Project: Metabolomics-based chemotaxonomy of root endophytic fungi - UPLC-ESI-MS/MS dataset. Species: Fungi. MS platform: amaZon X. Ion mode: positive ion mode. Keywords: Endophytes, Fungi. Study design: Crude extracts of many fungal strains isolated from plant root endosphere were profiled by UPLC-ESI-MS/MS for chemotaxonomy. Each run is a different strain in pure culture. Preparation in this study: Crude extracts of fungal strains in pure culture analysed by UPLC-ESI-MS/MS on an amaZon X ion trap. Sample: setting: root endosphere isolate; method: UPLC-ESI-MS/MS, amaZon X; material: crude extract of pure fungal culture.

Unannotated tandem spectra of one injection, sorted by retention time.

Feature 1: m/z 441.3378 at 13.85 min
287.299:999 423.345:956 235.087:629 424.358:591 395.313:536 189.108:532 233.100:526 411.279:490 285.144:490 187.127:451 159.022:392 213.071:372 177.140:370 422.301:361 342.270:344 199.045:306 161.074:294 201.096:292

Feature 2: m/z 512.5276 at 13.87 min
256.260:999 300.271:191 494.469:132 257.203:118 495.274:99 283.298:97 422.473:84 467.333:80 493.313:80 492.223:70 282.342:70 327.201:65 466.355:55 477.302:50 465.225:46 240.224:44 411.304:43 377.240:42

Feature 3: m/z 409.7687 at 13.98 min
285.140:999 339.168:291 283.109:194 189.050:161 286.159:147 267.160:118 133.092:97 340.189:89 284.140:83 217.121:75 391.266:75 311.187:71 229.096:65 321.182:65 257.169:64 325.137:61 297.175:52 203.109:51

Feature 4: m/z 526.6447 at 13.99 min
270.245:999 300.277:233 271.263:205 282.289:65 508.511:63 509.501:44 283.324:39 301.377:36 272.298:20 491.500:18 507.416:18 327.138:18 483.322:15 353.304:14 244.995:13 453.054:12 217.147:12 419.241:11

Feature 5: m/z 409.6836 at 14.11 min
285.167:999 339.179:280 283.167:235 391.293:210 189.106:166 286.110:153 229.103:95 267.116:91 269.115:85 133.081:84 297.122:79 284.200:79 392.297:77 311.164:75 203.090:74 340.174:70 321.210:69 325.173:66

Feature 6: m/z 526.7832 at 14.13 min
270.276:999 273.100:200 300.245:183 507.321:148 491.323:135 508.384:134 327.119:130 509.240:130 271.249:120 484.133:107 510.228:104 393.353:72 282.315:67 283.178:64 485.130:62 481.330:58 492.200:52 467.171:49

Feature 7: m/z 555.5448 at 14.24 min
273.078:999 538.547:148 274.059:140 300.270:123 298.281:122 520.471:75 327.139:61 539.425:60 272.272:51 275.090:48 511.221:44 536.148:42 521.733:41 283.123:39 434.116:34 537.246:30 230.209:29 521.428:28

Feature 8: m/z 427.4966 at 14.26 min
381.280:999 409.310:299 309.260:291 382.319:244 301.179:135 408.353:124 244.257:109 411.236:106 300.090:95 339.155:83 302.145:82 257.160:78 283.113:68 410.243:65 324.194:64 286.084:57 363.299:54 215.075:52

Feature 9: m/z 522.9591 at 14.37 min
270.341:999 298.359:980 271.314:186 299.310:154 296.281:91 268.285:79 269.321:29 393.187:28 503.959:20 492.334:20 284.178:18 494.398:16 272.245:15 299.807:14 462.116:14 214.959:13 489.834:13 316.053:13

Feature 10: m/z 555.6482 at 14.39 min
273.071:999 298.287:236 274.024:129 538.463:96 327.175:68 539.314:62 537.281:44 509.384:40 315.046:37 343.119:35 299.175:34 511.492:34 313.145:33 519.774:33 300.191:32 538.184:32 299.357:31 512.089:30

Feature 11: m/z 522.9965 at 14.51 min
270.339:999 298.346:935 465.360:349 299.331:348 506.424:184 271.293:183 297.112:182 283.175:149 505.324:144 451.001:130 476.357:130 296.304:110 251.085:109 477.276:101 503.282:99 355.203:89 504.388:86 467.410:83

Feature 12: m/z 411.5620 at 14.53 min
393.272:999 392.326:219 269.091:196 394.313:195 286.143:138 375.265:125 283.130:123 257.123:120 287.144:115 267.080:111 301.099:107 147.058:98 285.155:97 383.179:93 270.115:87 295.103:84 268.083:83 309.213:77

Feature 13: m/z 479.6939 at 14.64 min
197.113:999 311.074:186 438.315:165 462.361:160 461.368:142 265.217:133 437.229:131 435.091:122 350.285:120 367.238:119 424.373:113 338.272:113 463.183:111 446.271:105 351.741:86 337.055:82 165.115:79 338.991:74

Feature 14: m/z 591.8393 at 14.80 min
573.388:999 519.270:735 437.151:614 572.439:555 447.288:503 575.301:456 387.177:358 457.459:356 278.147:343 249.241:340 574.372:324 547.305:305 255.241:291 264.241:282 313.231:273 343.210:272 557.209:268 341.022:223

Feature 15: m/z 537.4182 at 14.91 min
255.085:999 197.090:147 491.370:120 256.147:108 213.060:88 253.085:48 517.391:42 254.058:27 490.254:24 492.242:22 529.772:20 528.436:20 479.247:19 257.158:19 493.410:19 357.209:18 417.211:17 439.335:17

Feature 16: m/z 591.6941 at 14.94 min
589.427:999 519.236:824 573.345:789 422.317:661 366.098:660 340.773:621 387.352:601 572.514:546 309.134:535 450.337:523 574.487:522 380.337:519 574.308:516 511.461:506 437.183:448 442.716:448 523.240:438 395.266:430

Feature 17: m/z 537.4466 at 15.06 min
255.109:999 401.385:372 491.265:230 497.251:217 213.045:121 197.112:119 256.119:119 519.471:112 518.229:106 252.120:104 477.412:100 402.295:92 331.146:91 479.232:90 251.024:80 501.365:78 521.312:77 449.237:74

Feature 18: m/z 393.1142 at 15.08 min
265.132:999 266.115:960 267.194:488 149.010:475 268.111:373 225.110:364 173.077:346 309.206:308 307.221:306 321.221:288 269.128:235 375.356:222 249.103:203 375.094:191 251.172:186 279.094:179 237.103:174 195.070:162

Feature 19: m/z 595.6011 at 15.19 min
313.174:999 255.105:293 314.178:162 271.152:138 213.031:34 577.229:30 315.117:26 256.072:26 272.122:21 509.233:20 273.078:20 578.148:16 355.087:15 549.266:14 325.028:14 438.377:13 548.780:13 335.175:12

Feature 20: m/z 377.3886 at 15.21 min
293.189:999 251.143:432 253.139:234 307.280:230 294.181:223 283.273:190 297.181:150 279.218:117 227.148:114 252.161:105 213.159:102 249.119:99 183.130:85 269.170:76 197.169:74 223.041:74 237.152:73 309.166:69

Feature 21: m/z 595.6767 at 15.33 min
313.153:999 255.120:254 271.110:227 314.126:171 577.264:132 256.083:62 578.366:46 213.053:29 579.326:25 271.956:23 315.225:23 272.200:20 549.587:20 539.359:19 534.087:18 509.192:18 479.397:16 317.242:15

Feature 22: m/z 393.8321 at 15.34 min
134.097:999 322.231:308 323.258:290 268.117:211 173.091:176 282.202:98 135.088:58 324.252:58 269.161:58 267.066:53 308.204:40 213.079:33 252.174:33 295.159:33 199.030:31 335.216:31 171.097:30 251.133:28

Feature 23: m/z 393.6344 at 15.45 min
268.134:999 269.151:347 267.153:177 199.097:106 335.214:96 251.138:76 211.094:63 309.134:55 291.267:49 375.186:41 227.201:36 336.301:36 323.215:35 283.180:32 249.130:32 270.151:32 215.076:31 155.005:29

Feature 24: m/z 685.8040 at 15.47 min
640.407:999 515.310:753 599.155:551 640.161:518 666.086:452 643.209:397 615.507:354 581.116:310 616.303:308 287.178:300 363.209:271 467.116:270 683.180:263 658.931:255 597.428:253 498.157:234 441.147:226 330.210:210

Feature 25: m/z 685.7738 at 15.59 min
640.323:999 617.500:761 599.266:280 566.796:242 683.459:241 643.170:232 513.371:217 613.147:213 618.572:185 666.555:167 600.248:146 655.960:143 641.432:135 428.953:134 479.241:129 611.440:122 543.272:120 497.303:114

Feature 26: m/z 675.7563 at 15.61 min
563.228:999 336.104:521 350.141:454 541.355:274 323.268:245 419.116:223 549.282:218 654.554:189 659.451:181 638.498:168 218.172:166 564.286:155 262.929:152 542.337:149 631.458:147 463.142:145 595.772:134 232.089:126

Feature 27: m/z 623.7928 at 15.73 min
577.212:999 367.244:943 577.470:892 619.478:749 578.295:695 519.375:576 551.446:535 621.408:488 607.333:402 504.785:375 451.243:360 368.186:353 520.396:333 547.394:305 369.329:292 552.553:290 349.169:279 334.222:271

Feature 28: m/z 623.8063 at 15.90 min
577.212:999 395.259:751 519.379:724 578.164:646 367.377:632 547.469:585 606.432:390 469.090:320 375.339:318 419.089:298 605.514:294 360.067:275 349.057:272 306.053:269 534.241:251 477.303:246 511.152:219 576.103:215

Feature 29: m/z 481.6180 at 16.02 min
355.169:999 283.165:195 453.248:150 356.148:127 325.078:122 239.103:85 465.266:80 423.273:74 240.967:72 463.256:72 435.240:63 227.162:60 396.150:56 317.154:48 465.051:43 458.116:37 277.110:37 388.961:36

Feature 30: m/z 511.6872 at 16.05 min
283.141:999 465.271:492 377.274:377 327.121:350 256.218:318 284.152:300 275.221:274 425.176:266 467.175:245 490.678:236 213.102:225 457.134:210 376.085:210 481.165:180 393.149:163 492.264:162 495.186:154 457.338:146

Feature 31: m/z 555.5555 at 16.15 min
519.393:999 461.313:313 520.362:265 511.258:69 371.180:47 462.337:42 521.315:40 344.266:39 327.046:31 423.168:31 403.185:30 237.132:29 422.241:28 467.083:27 365.085:23 414.272:21 492.251:21 463.428:21

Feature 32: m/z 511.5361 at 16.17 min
283.084:999 327.099:543 256.175:250 493.169:229 298.085:227 210.938:200 495.337:198 467.098:174 198.882:146 466.323:136 468.204:135 342.792:131 465.370:126 177.053:126 254.904:111 453.394:109 155.928:101 397.277:97

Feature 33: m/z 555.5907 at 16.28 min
519.417:999 520.351:557 371.181:324 461.397:227 537.368:157 514.494:152 511.228:135 273.115:103 462.425:89 429.210:88 539.407:84 483.300:82 521.385:80 237.096:75 538.430:62 463.278:60 513.211:60 313.303:58

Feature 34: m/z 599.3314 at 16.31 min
313.165:999 555.233:377 597.502:301 255.101:226 583.386:192 467.231:189 371.142:181 579.367:173 309.251:162 579.897:160 511.189:140 582.521:138 581.248:125 493.213:113 588.459:96 552.277:86 581.610:86 415.269:78

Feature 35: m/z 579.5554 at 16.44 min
575.438:999 535.374:916 533.176:870 577.410:444 295.107:422 536.387:375 576.402:287 405.079:256 406.066:235 405.274:205 560.349:168 351.303:164 517.303:151 253.144:140 254.847:139 562.558:136 508.228:135 480.327:135

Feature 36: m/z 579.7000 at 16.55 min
577.360:999 306.898:710 249.053:703 560.992:650 533.137:602 463.366:592 521.209:558 533.372:553 562.210:480 563.471:471 303.256:467 349.178:417 393.209:408 397.241:403 517.428:354 442.740:314 241.084:305 578.086:290

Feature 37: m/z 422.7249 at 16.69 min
336.277:999 337.203:392 134.088:235 350.236:112 148.075:108 322.260:101 338.243:83 296.240:65 351.304:53 195.077:43 378.239:37 323.195:31 377.006:31 120.065:26 405.253:24 239.105:21 133.098:21 377.195:19

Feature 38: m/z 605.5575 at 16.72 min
495.251:999 519.273:373 536.308:329 576.312:296 433.226:280 339.272:226 495.027:226 439.183:224 545.387:214 323.187:202 375.991:201 560.095:201 587.446:194 560.320:193 551.228:187 177.053:179 470.272:175 526.959:175

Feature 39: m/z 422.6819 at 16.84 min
336.244:999 337.244:354 350.272:107 148.143:104 322.241:96 134.087:79 351.189:56 338.245:43 377.234:31 195.049:29 352.275:24 162.105:24 323.303:20 364.210:19 365.256:19 377.027:19 296.227:15 120.059:15

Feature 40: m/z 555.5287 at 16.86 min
327.186:999 371.186:714 511.113:651 537.162:494 539.437:438 536.294:325 493.272:319 449.236:240 494.212:221 375.084:212 528.243:211 221.819:207 283.123:199 305.116:175 301.241:167 221.083:164 450.990:163 173.116:152

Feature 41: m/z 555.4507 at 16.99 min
371.201:999 511.161:420 327.056:385 409.367:261 471.320:223 536.309:223 537.251:181 501.992:172 481.022:135 493.326:132 431.678:123 304.037:120 342.147:118 313.298:117 535.627:113 492.178:108 288.306:105 370.866:102

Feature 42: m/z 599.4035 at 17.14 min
555.219:999 493.169:630 371.067:446 581.326:404 583.502:388 589.772:384 358.773:323 321.104:318 582.312:311 361.241:310 524.022:304 393.148:300 413.116:254 468.216:252 343.231:242 389.116:221 425.366:216 527.451:203

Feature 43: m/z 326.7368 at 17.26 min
186.225:999 199.048:129 231.011:96 295.120:65 265.203:35 313.144:35 229.038:25 187.865:23 125.959:21 298.144:21 310.190:19 312.178:19 140.959:19 118.928:19 184.093:18 111.027:17 230.159:17 282.272:15

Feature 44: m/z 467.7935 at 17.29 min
239.070:999 355.019:819 451.289:724 283.031:672 421.306:649 337.165:544 299.253:519 339.166:514 406.234:368 403.271:352 449.293:344 424.303:324 240.100:311 283.265:296 256.160:292 310.975:287 368.321:269 259.085:262

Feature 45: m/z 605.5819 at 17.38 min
437.119:999 541.335:844 586.517:779 433.144:753 587.366:729 549.210:621 588.342:532 391.178:460 568.303:457 559.340:443 588.557:440 535.147:431 420.428:431 564.604:414 460.272:370 350.366:368 197.053:367 587.534:358

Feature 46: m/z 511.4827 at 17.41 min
283.136:999 467.159:723 327.097:714 493.217:512 495.324:441 377.231:279 465.167:227 495.062:220 256.251:165 342.834:148 362.054:141 409.126:135 494.341:135 263.303:130 409.372:120 444.859:118 371.059:107 361.304:107

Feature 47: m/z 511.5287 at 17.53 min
283.086:999 327.149:676 442.715:591 377.228:551 444.733:538 493.244:515 467.298:455 495.184:425 464.232:412 283.319:378 465.055:335 409.428:279 247.991:262 201.053:261 449.086:258 492.120:253 327.959:219 258.850:219

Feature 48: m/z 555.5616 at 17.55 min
371.226:999 511.168:749 521.419:506 513.259:475 327.153:388 547.192:361 528.309:320 386.769:302 537.457:294 509.277:292 547.771:284 361.164:260 500.709:239 417.930:222 512.304:221 426.311:205 491.142:202 270.148:200

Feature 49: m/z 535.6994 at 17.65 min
489.194:999 525.334:482 490.265:422 251.022:366 513.194:361 518.375:336 513.617:324 381.143:320 519.467:274 331.214:265 165.022:262 195.008:251 507.491:246 349.115:237 504.171:231 467.497:215 497.989:204 218.034:203

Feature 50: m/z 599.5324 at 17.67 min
581.317:999 555.238:955 553.052:686 580.473:582 547.564:581 486.365:481 467.153:460 578.067:436 562.164:433 303.104:406 578.297:397 371.189:390 449.109:363 556.299:359 493.155:335 311.301:328 423.258:312 577.136:283

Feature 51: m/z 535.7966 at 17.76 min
518.445:999 506.362:841 489.192:575 475.013:512 337.993:450 519.601:445 504.710:420 237.866:403 339.137:366 313.319:365 527.522:329 507.653:328 264.199:306 472.116:291 348.147:291 490.225:287 280.938:267 474.187:263

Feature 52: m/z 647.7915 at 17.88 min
441.240:999 591.326:496 442.253:374 385.189:325 347.147:230 329.099:213 592.308:153 291.037:119 386.293:112 535.297:108 235.025:92 337.205:69 367.163:66 423.173:61 273.017:60 536.230:48 387.216:46 479.209:42

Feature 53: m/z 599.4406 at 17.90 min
580.444:999 581.491:286 548.099:199 555.172:169 563.775:155 485.353:147 553.201:144 577.693:131 425.209:125 562.384:116 554.235:115 549.132:114 583.272:109 585.817:103 552.556:100 542.460:97 576.996:92 548.734:89

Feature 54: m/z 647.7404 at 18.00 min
441.250:999 591.345:624 385.188:421 442.244:281 592.328:224 347.151:149 329.089:139 291.069:137 235.016:114 535.301:81 443.338:75 386.198:72 629.274:50 479.192:40 273.005:39 423.125:39 330.203:39 311.063:37

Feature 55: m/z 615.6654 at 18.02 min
597.486:999 598.426:548 337.234:206 524.445:174 523.305:172 570.502:166 599.253:166 503.306:157 547.116:156 541.275:155 491.318:154 535.206:152 545.341:152 605.336:149 505.328:142 343.303:140 309.309:138 493.334:134

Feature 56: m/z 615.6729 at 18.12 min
597.407:999 598.294:380 523.418:292 359.193:241 317.329:237 531.302:197 514.085:184 519.486:180 524.469:175 598.566:163 437.335:155 337.179:151 429.366:146 532.272:142 289.201:141 575.428:138 476.366:135 426.459:132

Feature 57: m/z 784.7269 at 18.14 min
599.348:999 643.448:682 772.710:560 737.596:537 738.741:511 767.240:497 609.554:424 763.119:396 739.211:391 600.430:386 755.138:343 768.303:339 633.834:336 776.378:320 719.178:304 764.193:300 337.147:299 765.398:296

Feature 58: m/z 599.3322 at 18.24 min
555.210:999 580.232:884 507.897:671 561.994:579 507.272:557 563.202:556 542.397:549 311.175:530 562.399:522 476.959:510 555.919:497 564.522:487 584.303:469 581.750:428 590.027:404 575.149:394 583.647:392 591.815:351

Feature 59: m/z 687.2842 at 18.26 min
640.312:999 668.362:727 641.380:568 620.053:511 643.148:473 667.609:414 587.663:388 684.491:309 521.803:301 670.744:295 669.084:290 315.063:260 626.247:239 607.719:237 428.933:214 644.962:214 586.461:213 593.850:194

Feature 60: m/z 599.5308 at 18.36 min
555.207:999 580.054:722 582.013:554 483.053:503 581.303:462 501.251:434 334.085:425 551.766:423 378.054:415 526.272:407 577.119:383 580.539:357 582.208:318 303.741:314 550.929:308 572.990:300 583.022:289 465.053:253

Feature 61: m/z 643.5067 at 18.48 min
542.654:999 599.201:514 628.678:413 552.209:262 512.191:257 406.147:235 641.366:211 612.147:202 617.836:200 629.848:180 600.280:169 184.930:166 594.527:166 526.553:166 550.845:164 367.366:160 467.205:159 601.835:157

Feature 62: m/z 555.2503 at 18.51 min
362.812:999 533.837:734 552.654:722 455.193:576 491.259:559 433.025:524 497.135:514 499.943:493 372.650:449 519.052:409 531.118:388 497.784:384 492.097:382 451.028:378 495.010:366 479.087:353 496.084:320 493.211:317

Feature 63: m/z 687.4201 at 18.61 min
496.900:999 497.782:530 670.399:523 664.178:462 613.617:456 669.254:433 601.388:431 595.754:388 663.035:363 606.002:353 588.237:340 588.666:329 651.303:327 617.334:327 586.712:327 405.117:322 678.591:311 656.678:298

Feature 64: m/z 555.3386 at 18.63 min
455.212:999 511.176:340 497.318:339 494.551:325 505.549:267 485.272:263 495.054:255 513.085:239 318.272:234 510.725:213 491.998:210 361.858:202 525.806:202 456.993:201 437.053:201 496.088:191 495.496:185 523.367:176

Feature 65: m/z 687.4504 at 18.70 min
643.347:999 496.879:981 494.916:546 599.222:516 626.777:474 603.022:449 669.330:418 616.965:386 361.893:386 610.833:356 595.911:323 640.272:300 537.173:286 273.053:282 552.147:266 594.854:263 677.717:259 643.874:256

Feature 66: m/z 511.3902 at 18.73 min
463.661:999 473.794:799 496.032:728 509.763:727 405.087:599 507.522:584 394.087:582 487.784:576 485.651:560 498.150:540 473.094:539 502.586:530 487.236:521 469.118:481 413.119:452 488.757:437 493.106:432 504.943:428

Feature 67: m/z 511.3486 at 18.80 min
405.102:999 494.016:768 493.158:756 489.772:656 414.335:639 435.296:604 377.866:578 492.827:523 504.345:488 467.961:482 490.964:475 492.039:446 436.051:445 437.245:412 351.147:381 484.672:380 482.492:379 492.393:370

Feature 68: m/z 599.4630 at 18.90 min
555.116:999 538.344:886 557.101:835 489.909:798 581.612:767 406.178:616 491.116:602 552.962:524 361.084:507 521.995:414 554.709:398 561.865:389 497.554:356 465.178:343 571.639:342 538.599:340 573.933:330 493.303:321

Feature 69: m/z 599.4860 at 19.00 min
555.263:999 579.150:562 578.806:511 528.100:421 593.647:370 560.053:365 506.101:322 541.197:315 549.272:288 503.960:283 471.710:282 279.084:273 467.157:267 581.198:262 470.960:259 587.545:257 562.897:254 387.876:241

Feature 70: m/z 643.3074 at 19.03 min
643.313:999 599.189:294 611.553:169 585.823:164 554.141:163 383.084:157 583.772:150 389.129:148 554.585:138 561.625:131 596.053:131 571.178:131 566.630:119 602.276:117 448.492:115 626.022:112 580.709:112 615.374:110

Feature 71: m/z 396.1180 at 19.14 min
379.339:999 269.219:849 271.149:781 253.160:462 251.141:340 378.263:324 377.191:298 270.139:292 268.197:280 378.014:248 337.193:247 237.006:219 227.201:211 312.053:208 229.116:207 252.272:194 362.116:194 364.125:193

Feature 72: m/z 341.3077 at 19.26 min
165.174:999 285.236:832 287.241:827 323.147:787 247.199:785 265.247:670 179.178:655 324.028:559 109.150:555 314.866:475 234.179:326 329.304:266 110.995:233 103.084:219 296.740:207 145.053:197 333.118:127 315.274:83

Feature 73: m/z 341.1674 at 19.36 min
165.178:999 321.303:848 151.147:831 294.835:609 109.146:529 265.022:433 249.177:420 277.240:417 306.215:416 323.677:204 303.208:167 120.954:152 314.298:88 160.986:79 226.168:38
